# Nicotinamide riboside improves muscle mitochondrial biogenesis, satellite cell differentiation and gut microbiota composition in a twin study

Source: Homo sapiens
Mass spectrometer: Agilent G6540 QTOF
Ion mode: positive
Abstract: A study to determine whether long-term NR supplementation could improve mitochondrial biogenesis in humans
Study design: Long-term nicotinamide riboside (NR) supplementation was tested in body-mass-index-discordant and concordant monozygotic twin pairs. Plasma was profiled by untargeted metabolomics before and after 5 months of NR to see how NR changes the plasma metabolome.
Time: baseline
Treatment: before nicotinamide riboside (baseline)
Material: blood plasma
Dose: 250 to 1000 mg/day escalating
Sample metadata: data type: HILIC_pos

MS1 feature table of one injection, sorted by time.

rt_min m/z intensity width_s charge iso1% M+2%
10.87 462.320 4.1e2 6 - - -
10.87 794.723 3.8e2 6 - - -
10.87 768.705 3.6e2 6 - - -
10.88 279.161 4.9e2 5 - - -
10.88 391.337 4.8e2 6 - - -
10.88 214.181 4.0e2 5 - - -
10.88 848.769 3.9e2 7 1 83 -
10.89 824.771 5.6e2 7 - - -
10.89 822.752 5.5e2 8 - - -
10.89 227.170 5.5e2 7 - - -
10.89 528.428 3.9e2 4 - - -
10.89 226.123 3.7e2 6 - - -
10.90 107.071 3.9e2 6 - - -
10.90 306.278 3.8e2 5 - - -
10.91 352.319 5.7e2 3 - - -
10.91 601.473 4.8e2 9 - - -
10.91 850.786 4.7e2 6 - - -
10.92 825.770 3.7e2 4 - - -
10.93 239.082 7.9e2 6 - - -
10.93 300.199 3.9e2 6 - - -
10.95 876.802 5.6e2 5 1 46 -
10.96 902.810 4.4e2 10 - - -
10.97 385.351 6.4e2 13 - - -
10.97 410.345 4.6e2 5 - - -
10.97 557.439 4.6e2 5 - - -
10.97 218.079 3.7e2 12 - - -
10.98 211.088 4.9e2 4 - - -
10.98 272.255 4.0e2 5 - - -
10.98 294.207 3.9e2 10 - - -
11.00 337.325 6.2e2 13 - - -
11.00 347.313 4.8e2 11 - - -
11.00 528.438 4.3e2 5 - - -
11.01 702.532 7.7e2 12 - - -
11.01 352.324 5.3e2 7 - - -
11.01 283.174 4.5e2 5 - - -
11.02 145.076 4.7e2 12 - - -
11.02 147.056 4.1e2 9 - - -
11.02 367.376 3.6e2 4 - - -
11.03 675.675 8.9e2 45 1 68 -
11.03 605.387 5.5e2 19 - - -
11.03 223.987 4.7e2 9 - - -
11.03 251.156 4.2e2 7 - - -
11.04 230.175 5.5e2 14 - - -
11.04 711.211 4.3e2 10 - - -
11.05 352.322 5.5e2 10 - - -
11.05 223.156 4.3e2 6 - - -
11.06 604.384 1.2e3 13 - - -
11.06 277.199 8.6e2 5 - - -
11.07 429.342 3.9e2 6 - - -
11.08 256.262 1.0e3 5 - - -
11.08 347.316 6.2e2 9 - - -
11.08 123.055 4.8e2 16 - - -
11.08 198.184 4.2e2 8 - - -
11.09 325.201 7.7e2 7 - - -
11.09 123.094 7.3e2 11 - - -
11.09 364.306 5.6e2 15 - - -
11.09 440.357 5.0e2 15 - - -
11.09 337.320 5.0e2 3 - - -
11.09 484.383 4.3e2 4 - - -
11.09 296.257 3.7e2 6 - - -
11.10 396.360 5.6e2 9 - - -
11.10 528.427 3.8e2 10 - - -
11.11 409.372 9.2e2 20 - - -
11.11 112.039 6.3e2 13 - - -
11.11 213.146 5.7e2 10 - - -
11.11 688.520 5.6e2 20 - - -
11.11 211.169 4.8e2 5 - - -
11.11 172.098 4.8e2 7 - - -
11.11 437.370 4.8e2 4 - - -
11.11 508.544 3.8e2 15 - - -
11.12 136.050 9.3e2 8 - - -
11.12 513.420 9.2e2 16 - - -
11.12 454.375 6.7e2 11 - - -
11.12 422.345 5.0e2 4 - - -
11.12 408.330 4.9e2 21 - - -
11.12 256.172 4.8e2 12 - - -
11.12 133.083 4.4e2 7 - - -
11.13 159.157 6.4e2 20 - - -
11.14 322.285 6.0e2 8 - - -
11.14 300.201 5.7e2 12 - - -
11.14 252.124 4.4e2 5 - - -
11.15 319.286 7.5e2 21 - - -
11.15 214.180 6.9e2 22 - - -
11.15 251.157 5.2e2 5 - - -
11.15 547.399 5.2e2 13 - - -
11.15 298.048 4.7e2 4 - - -
11.15 508.545 4.1e2 26 - - -
11.16 322.280 5.7e2 5 - - -
11.16 708.509 4.3e2 8 - - -
11.16 288.252 4.2e2 18 - - -
11.17 429.338 5.8e2 6 - - -
11.17 226.123 4.7e2 9 - - -
11.17 171.101 4.2e2 4 - - -
11.17 200.199 3.6e2 10 - - -
11.18 208.169 6.1e2 6 - - -
11.18 557.442 5.8e2 16 - - -
11.18 116.070 4.0e2 6 - - -
11.18 542.427 3.8e2 15 - - -
11.18 161.071 3.8e2 3 - - -
11.18 283.279 3.7e2 5 - - -
